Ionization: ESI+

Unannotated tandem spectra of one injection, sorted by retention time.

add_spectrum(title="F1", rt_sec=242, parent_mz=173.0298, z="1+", mzs=[86.0965, 89.9400, 99.0034, 107.9505, 122.0193, 125.9616, 130.0397, 130.9663, 132.0037, 132.1019, 148.9771, 149.9407, 150.0143, 173.0305], intensities=[7, 2, 10, 3, 58, 3, 2, 6, 21, 3, 15, 3, 100, 2])

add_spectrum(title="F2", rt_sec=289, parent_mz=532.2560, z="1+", mzs=[427.2168, 445.2270, 463.2371, 464.2400, 481.2484], intensities=[2, 21, 100, 12, 6])

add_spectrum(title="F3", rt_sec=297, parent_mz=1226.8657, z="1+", mzs=[145.1014, 159.1169, 199.1482, 213.1639, 227.1438, 227.1793, 241.1952, 245.1538, 319.2421, 337.2524, 355.2636, 356.2670, 373.2741, 374.2776], intensities=[2, 3, 2, 5, 2, 2, 2, 4, 4, 5, 100, 31, 61, 17])

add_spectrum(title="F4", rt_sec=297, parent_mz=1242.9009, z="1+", mzs=[159.1170, 213.1639, 245.1537, 319.2421, 337.2525, 355.2637, 356.2670, 373.2741, 374.2776, 391.2845, 426.3218], intensities=[2, 2, 3, 4, 6, 100, 8, 62, 5, 3, 22])

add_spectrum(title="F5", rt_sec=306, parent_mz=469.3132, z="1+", mzs=[115.0367, 377.2664, 378.2712, 469.3140], intensities=[20, 9, 1, 100])

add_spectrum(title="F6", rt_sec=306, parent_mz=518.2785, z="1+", mzs=[105.0698, 395.2275, 413.2361, 414.2371, 431.2476, 432.2518, 449.2581, 450.2612, 467.2688, 468.2727, 477.2594, 495.2613], intensities=[13, 12, 49, 4, 60, 11, 100, 15, 92, 5, 3, 3])

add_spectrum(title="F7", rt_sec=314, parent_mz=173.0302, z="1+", mzs=[86.0966, 99.0033, 107.9505, 122.0193, 125.9610, 130.0397, 130.9663, 132.0037, 148.9771, 149.9410, 150.0143], intensities=[10, 12, 2, 61, 5, 5, 6, 17, 15, 6, 100])

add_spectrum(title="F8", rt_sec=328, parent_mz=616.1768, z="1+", mzs=[59.0497, 112.9517, 112.9603, 117.0911, 150.0047, 262.9938, 341.0760, 498.1494, 557.1649, 558.1692, 616.1775], intensities=[4, 2, 2, 2, 2, 2, 2, 12, 44, 8, 100])

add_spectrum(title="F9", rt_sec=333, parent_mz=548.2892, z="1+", mzs=[60.0449, 84.9600, 443.2467, 461.2581, 489.2514, 507.2617, 525.2740, 526.2783, 543.2838, 548.2917], intensities=[5, 7, 8, 29, 16, 36, 100, 14, 2, 3])

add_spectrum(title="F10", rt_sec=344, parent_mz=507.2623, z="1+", mzs=[61.9857, 100.0313, 100.9691, 102.8643, 184.0734, 281.9748, 411.2220, 429.2348, 430.2350, 438.2677, 447.2417, 507.2607], intensities=[6, 5, 5, 6, 10, 7, 32, 71, 8, 8, 40, 100])

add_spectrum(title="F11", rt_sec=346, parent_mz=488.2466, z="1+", mzs=[86.0970, 104.1071, 184.0736, 240.0987, 270.2289, 282.1334, 291.1409, 335.1450, 342.1858, 376.6910, 395.1702, 398.4868, 409.1823, 411.1985, 412.2013, 427.1913, 429.2072, 430.2118, 447.2192, 452.2253, 465.2258], intensities=[3, 14, 9, 3, 2, 2, 22, 3, 3, 2, 3, 2, 18, 100, 4, 14, 79, 9, 12, 3, 3])

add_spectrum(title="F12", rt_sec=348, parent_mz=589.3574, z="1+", mzs=[102.8797, 277.0887, 301.9085, 313.2665, 497.3080, 589.3564], intensities=[3, 39, 4, 4, 22, 100])
